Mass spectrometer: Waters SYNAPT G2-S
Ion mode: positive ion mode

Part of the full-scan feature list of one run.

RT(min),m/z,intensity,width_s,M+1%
1.25,261.016,3.7e3,6,-
1.25,243.001,3.3e3,6,-
1.25,307.045,3.1e3,7,-
1.25,213.170,3.1e3,6,-
1.25,395.151,2.8e3,7,-
1.25,305.179,2.7e3,5,-
1.25,514.196,2.6e3,7,-
1.25,458.141,2.6e3,6,-
1.25,438.113,2.5e3,5,-
1.25,745.220,2.5e3,6,-
1.25,307.134,2.2e3,6,-
1.25,737.314,1.9e3,4,-
1.25,214.999,1.8e3,4,-
1.25,572.200,1.7e3,5,-
1.25,395.104,1.7e3,6,-
1.25,548.189,1.7e3,4,-
1.25,282.105,1.6e3,6,-
1.25,325.151,1.5e3,5,-
1.25,263.008,8.1e2,5,-
1.27,396.091,1.1e4,8,-
1.27,187.115,1.1e4,5,-
1.27,456.128,1.0e4,6,46
1.27,277.027,9.8e3,7,-
1.27,276.019,5.9e3,6,-
1.27,598.127,5.3e3,8,48
1.27,281.098,4.9e3,6,-
1.27,530.173,4.2e3,6,32
1.27,792.235,3.7e3,5,66
1.27,216.992,3.5e3,7,-
1.27,738.303,3.5e3,6,-
1.27,272.091,2.8e3,6,-
1.27,495.093,2.5e3,6,-
1.27,354.152,2.2e3,5,-
1.27,170.085,2.1e3,6,-
1.27,588.167,2.1e3,7,-
1.27,587.161,2.1e3,6,-
1.27,294.034,2.1e3,8,-
1.27,791.227,2.0e3,6,-
1.27,309.061,1.9e3,6,-
1.27,141.101,1.9e3,4,-
1.27,486.148,1.9e3,4,-
1.27,203.063,1.9e3,7,-
1.27,776.261,1.8e3,4,-
1.27,821.330,1.7e3,6,-
1.27,723.332,1.7e3,5,-
1.27,369.154,1.6e3,4,-
1.27,389.110,1.5e3,6,-
1.27,289.086,1.5e3,4,-
1.27,233.999,1.4e3,4,-
1.27,163.062,1.2e3,5,-
1.27,751.230,1.1e3,6,-
1.27,308.054,1.1e3,5,-
1.27,216.008,9.9e2,4,-
1.28,571.247,7.8e3,4,-
1.28,152.069,7.0e3,6,-
1.28,427.140,5.7e3,6,-
1.28,277.116,5.1e3,4,-
1.28,158.082,3.8e3,5,-
1.28,145.049,3.0e3,6,-
1.28,114.942,2.9e3,6,-
1.28,155.976,2.7e3,9,-
1.28,295.042,2.3e3,6,-
1.28,126.944,2.2e3,7,-
1.28,198.979,2.0e3,6,-
1.28,258.132,1.8e3,7,-
1.28,127.035,1.8e3,5,-
1.28,167.977,1.8e3,6,-
1.28,217.095,1.7e3,12,-
1.28,479.120,1.6e3,4,-
1.28,219.111,1.5e3,6,-
1.28,392.163,1.3e3,5,-
1.28,306.037,1.0e3,7,-
1.28,217.081,8.6e2,5,-
1.30,230.112,9.8e3,4,-
1.30,284.127,8.9e3,4,-
1.30,256.115,6.5e3,4,-
1.30,433.086,6.3e3,4,-
1.30,236.167,5.9e3,4,-
1.30,182.064,4.6e3,4,-
1.30,321.153,4.3e3,4,-
1.30,349.155,3.3e3,7,-
1.30,152.057,2.9e3,7,-
1.30,245.133,2.3e3,4,-
1.30,435.084,2.2e3,5,-
1.30,444.188,1.9e3,5,-
1.30,127.028,1.7e3,4,-
1.30,182.040,1.7e3,4,-
1.30,511.251,1.2e3,4,-
1.30,538.268,1.0e3,4,-
1.32,259.115,1.1e4,4,16
1.32,241.100,1.1e4,4,-
1.32,113.957,1.0e4,7,-
1.32,533.350,6.5e3,4,-
1.32,141.957,6.1e3,9,-
1.32,462.293,3.4e3,4,-
1.32,764.197,3.1e3,3,-
1.32,213.099,2.2e3,6,-
1.32,587.286,1.8e3,5,-
1.32,335.207,1.7e3,6,-
1.32,732.254,1.6e3,8,-
1.32,195.085,1.5e3,5,-
1.32,337.223,1.4e3,6,-
1.33,718.180,1.1e4,6,52
1.33,232.100,1.0e4,7,-
1.33,596.098,8.9e3,6,-
1.33,690.710,7.6e3,4,-
1.33,562.106,6.8e3,6,24
1.33,710.265,6.8e3,5,-
1.33,595.091,6.5e3,6,-
1.33,630.172,6.2e3,4,51
1.33,466.058,6.1e3,6,-
1.33,139.048,6.0e3,6,-
1.33,313.136,5.9e3,6,-
1.33,657.140,5.0e3,4,-
1.33,576.086,4.7e3,6,-
1.33,561.143,4.6e3,4,-
1.33,577.076,4.0e3,6,-
1.33,481.028,3.8e3,5,-
1.33,228.102,3.4e3,5,-
1.33,864.268,3.3e3,5,-
1.33,727.216,3.1e3,5,-
1.33,112.950,2.8e3,8,-
1.33,453.194,2.7e3,5,-
1.33,588.109,2.7e3,4,-
1.33,402.048,2.6e3,6,-
1.33,165.069,2.5e3,8,-
1.33,304.079,2.5e3,7,-
1.33,246.063,2.4e3,6,-
1.33,218.062,2.4e3,5,-
1.33,483.135,2.3e3,8,-
1.33,569.131,2.1e3,5,-
1.33,527.045,2.0e3,5,-
1.33,656.635,1.8e3,5,-
1.33,444.161,1.6e3,6,-
1.33,330.099,1.6e3,5,-
1.33,629.669,1.6e3,5,-
1.33,171.081,1.4e3,12,-
1.33,267.158,1.1e3,9,-
1.33,748.224,1.1e3,8,-
1.33,200.047,1.1e3,5,-
1.33,582.082,9.3e2,5,-
1.35,686.234,1.1e4,6,31
1.35,130.083,1.1e4,5,-
1.35,546.136,8.0e3,6,24
1.35,431.224,7.5e3,4,-
1.35,227.094,7.2e3,6,-
1.35,702.210,6.2e3,6,37
1.35,753.160,5.9e3,5,28
1.35,450.089,5.2e3,8,21
1.35,243.062,5.2e3,5,-
1.35,277.130,4.7e3,5,-
1.35,250.114,3.1e3,5,-
1.35,602.117,2.9e3,6,-
1.35,1103.320,2.5e3,5,-
1.35,314.998,1.4e3,6,-
1.35,219.148,1.1e3,6,-
1.35,461.211,1.1e3,6,-
1.35,1000.278,9.3e2,6,-
1.35,136.929,8.5e2,5,-
1.38,586.140,8.4e3,11,18
1.38,134.115,6.9e3,6,-
1.38,789.148,5.5e3,6,34
1.38,279.047,5.2e3,5,-
1.38,227.086,4.9e3,5,-
1.38,249.081,3.2e3,6,-
1.38,613.061,2.8e3,6,-
1.38,568.125,2.6e3,11,-
1.38,654.073,2.5e3,6,-
1.38,778.154,2.3e3,6,-
1.38,600.072,2.0e3,9,-
1.38,200.065,1.9e3,9,-
1.38,332.602,1.8e3,6,-
1.38,618.088,1.6e3,9,-
1.38,370.102,1.6e3,8,-
1.38,668.005,1.1e3,5,-
1.40,347.139,6.7e3,11,15
1.40,776.155,4.4e3,6,-
1.40,283.047,3.6e3,14,-
1.40,477.087,2.1e3,7,-
1.40,445.141,1.8e3,8,-
1.40,461.114,1.7e3,8,-
1.40,483.106,8.8e2,8,-
1.41,299.117,3.5e3,10,-
1.41,124.035,1.7e3,10,-
1.41,126.051,1.3e3,9,-
1.43,255.119,1.0e4,5,-
1.43,116.065,6.6e3,5,-
1.43,136.073,5.9e3,4,-
1.43,157.135,5.6e3,4,-
1.43,989.711,4.3e3,4,63
1.43,269.099,4.1e3,5,-
1.43,123.039,4.0e3,4,-
1.43,119.044,3.8e3,4,-
1.43,165.057,3.7e3,4,-
1.43,123.112,3.4e3,6,-
1.43,496.432,3.4e3,5,-
1.43,508.335,3.4e3,4,55
1.43,235.136,3.2e3,4,-
1.43,209.103,3.0e3,7,-
1.43,147.043,2.8e3,4,-
1.43,180.105,2.5e3,4,-
1.43,269.186,2.5e3,4,-
1.43,193.147,2.4e3,4,-
1.43,158.094,2.3e3,4,-
1.43,211.081,2.3e3,6,-
1.43,182.087,2.3e3,3,-
1.43,318.203,1.8e3,3,-
1.43,137.043,1.7e3,3,-
1.43,213.110,1.7e3,4,-
1.43,371.291,1.7e3,3,-
1.43,237.104,1.7e3,4,-
1.43,201.134,1.6e3,4,-
1.43,286.205,1.6e3,3,-
1.43,304.067,1.5e3,6,-
1.43,1015.724,1.4e3,4,-
1.43,536.474,1.4e3,4,-
1.43,476.215,1.3e3,4,-
1.43,174.153,1.3e3,4,-
1.43,239.972,1.1e3,12,-
1.43,118.117,1.1e3,6,-
1.43,171.118,1.0e3,5,-
1.43,229.133,9.6e2,5,-
1.43,158.119,8.3e2,4,-
1.43,424.369,8.1e2,4,-
1.43,363.116,8.1e2,7,-
1.43,295.225,7.4e2,6,-
1.43,769.700,7.3e2,4,-
1.43,385.396,7.0e2,5,-
1.43,110.064,5.9e2,4,-
1.43,434.090,5.4e2,8,-
1.43,167.121,4.9e2,7,-
1.45,225.136,9.4e3,4,-
1.45,120.076,7.8e3,4,-
1.45,178.128,6.7e3,5,-
1.45,184.176,6.6e3,4,10
1.45,267.120,5.8e3,4,-
1.45,295.121,5.0e3,4,-
1.45,184.987,4.8e3,4,-
1.45,247.123,4.5e3,4,-
1.45,156.982,4.0e3,4,-
1.45,158.155,3.7e3,4,-
1.45,244.208,3.5e3,4,-
1.45,229.996,3.2e3,4,-
1.45,194.126,2.7e3,5,-
1.45,585.482,2.6e3,5,41
1.45,181.104,2.6e3,6,-
1.45,290.115,2.5e3,5,-
1.45,216.209,2.4e3,4,-
1.45,258.192,2.4e3,4,-
1.45,173.083,2.2e3,4,-
1.45,226.060,2.2e3,4,-
1.45,257.184,2.0e3,5,-
1.45,187.115,1.9e3,4,-
1.45,467.129,1.9e3,8,-
1.45,122.091,1.6e3,4,-
1.45,279.161,1.5e3,4,-
1.45,212.066,1.4e3,4,-
1.45,293.221,1.4e3,4,-
1.45,345.282,1.3e3,4,-
1.45,384.826,1.3e3,5,-
1.45,215.152,1.3e3,4,-
1.45,229.146,1.3e3,4,-
1.45,163.000,1.2e3,5,-
1.45,289.107,1.2e3,4,-
1.45,204.074,1.2e3,4,-
1.45,519.329,1.1e3,3,-
1.45,356.316,1.1e3,4,-
1.45,190.115,1.1e3,6,-
1.45,212.102,1.1e3,5,-
1.45,219.087,1.1e3,6,-
1.45,393.051,1.0e3,3,-
1.45,152.033,9.9e2,7,-
1.45,153.003,9.6e2,6,-
1.45,219.960,9.4e2,10,-
1.45,355.088,9.3e2,6,-
1.45,170.046,9.2e2,5,-
1.45,337.152,7.8e2,6,-
1.45,226.083,6.4e2,7,-
1.45,208.009,6.4e2,7,-
1.45,219.071,6.2e2,31,-
1.47,214.019,6.2e3,4,-
1.47,192.032,6.2e3,5,-
1.47,423.127,2.7e3,5,-
1.47,208.001,1.6e3,8,-
1.47,1001.380,1.5e3,4,-
1.47,174.018,1.3e3,6,-
1.47,377.318,1.2e3,4,-
1.47,379.174,1.1e3,5,-
1.47,305.034,1.0e3,10,-
1.47,175.002,9.7e2,4,-
1.47,379.335,9.4e2,4,-
1.47,371.065,9.3e2,4,-
1.47,455.074,8.1e2,10,-
1.47,679.917,7.4e2,9,-
1.47,346.071,5.9e2,6,-
1.47,236.941,5.0e2,6,-
1.48,353.264,6.0e3,6,18
1.48,186.014,2.5e3,16,-
1.48,237.974,2.1e3,21,-
1.48,281.948,1.7e3,7,-
1.48,259.962,1.2e3,9,-
1.48,230.227,7.7e2,9,-
1.48,222.160,4.4e2,7,-
1.50,220.160,8.9e2,7,-
1.50,499.074,6.1e2,6,-
1.50,219.189,5.6e2,5,-
1.50,179.112,4.1e2,22,-
1.52,216.136,2.8e3,8,-
1.52,135.924,8.1e2,33,-
1.52,397.078,7.3e2,11,-
1.52,176.932,4.9e2,14,-
1.52,267.927,4.4e2,6,-
1.53,109.021,4.5e2,12,-
1.53,176.097,4.1e2,6,-
1.53,163.115,3.1e2,4,-
1.53,337.315,2.9e2,5,-
1.55,150.930,8.5e2,16,-
1.55,228.921,6.9e2,8,-
1.55,402.048,5.1e2,13,-
1.55,168.899,4.6e2,11,-
1.55,174.132,4.4e2,20,-
1.55,149.940,3.9e2,20,-
1.55,347.070,3.8e2,7,-
1.55,240.952,3.5e2,10,-
1.57,148.932,2.2e3,13,-
1.57,226.926,1.0e3,24,-
1.57,245.821,9.1e2,12,-
1.57,185.890,8.9e2,12,-
1.57,610.494,7.6e2,9,-
1.57,134.926,7.3e2,30,-
1.57,261.060,7.0e2,10,-
1.57,613.061,6.3e2,12,-
1.57,153.128,6.2e2,30,-
1.57,336.087,5.4e2,7,-
1.57,285.852,4.5e2,18,-
1.57,299.021,4.4e2,6,-
1.59,174.958,1.0e3,31,-
1.59,243.846,9.7e2,12,-
1.59,107.899,9.3e2,18,-
1.59,202.810,7.6e2,12,-
1.59,275.822,7.1e2,11,-
1.59,302.833,6.6e2,18,-
1.59,304.831,6.5e2,16,-
1.59,109.896,5.2e2,10,-
1.59,176.061,4.7e2,9,-
1.59,165.167,4.2e2,11,-
1.60,283.854,8.3e2,17,-
1.60,247.819,7.4e2,13,-
1.60,166.902,7.4e2,14,-
1.60,285.962,6.5e2,10,-
1.60,115.952,6.3e2,11,-
1.60,150.935,6.3e2,21,-
1.60,261.245,6.0e2,13,-
1.60,245.843,4.9e2,8,-
1.60,254.956,4.1e2,10,-
1.62,129.931,2.2e3,22,-
1.62,314.993,8.9e2,25,-
1.62,212.842,7.9e2,12,-
1.62,187.133,7.2e2,21,-
1.62,143.118,4.8e2,17,-
1.62,295.207,3.8e2,7,-
1.62,140.000,3.6e2,10,-
1.62,295.885,3.4e2,6,-
1.62,165.130,3.1e2,10,-
1.62,567.003,3.0e2,11,-
1.62,117.949,2.7e2,8,-
1.65,172.961,2.4e3,18,-
1.65,241.849,1.1e3,14,-
1.65,210.844,9.7e2,15,-
1.65,228.915,4.4e2,12,-
1.65,353.311,3.8e2,12,-
1.65,228.248,3.7e2,11,-
1.65,293.241,3.7e2,9,-
1.65,123.039,3.4e2,8,-
1.67,125.982,5.6e2,16,-
1.67,314.858,4.6e2,14,-
1.67,105.063,4.4e2,28,-
1.67,228.925,3.9e2,10,-
1.67,178.128,3.8e2,4,-
1.67,158.951,3.3e2,6,-
1.67,184.932,2.8e2,9,-
1.68,321.838,6.2e2,11,-
1.68,286.862,5.9e2,14,-
1.68,158.047,4.2e2,6,-
1.68,466.058,4.0e2,13,-
1.68,128.982,3.9e2,16,-
1.68,409.759,3.9e2,9,-
1.68,227.852,3.5e2,17,-
1.68,188.887,3.4e2,11,-
1.70,259.115,1.8e3,7,-
1.70,319.840,7.5e2,19,-
1.70,200.813,5.9e2,14,-
1.70,140.958,5.4e2,9,-
1.70,251.880,5.1e2,14,-
1.70,259.893,4.3e2,17,-
1.70,235.958,3.6e2,12,-
1.70,323.821,3.2e2,4,-
1.72,281.102,2.5e3,7,14
1.72,269.100,1.4e3,10,-
1.72,200.065,1.4e3,7,-
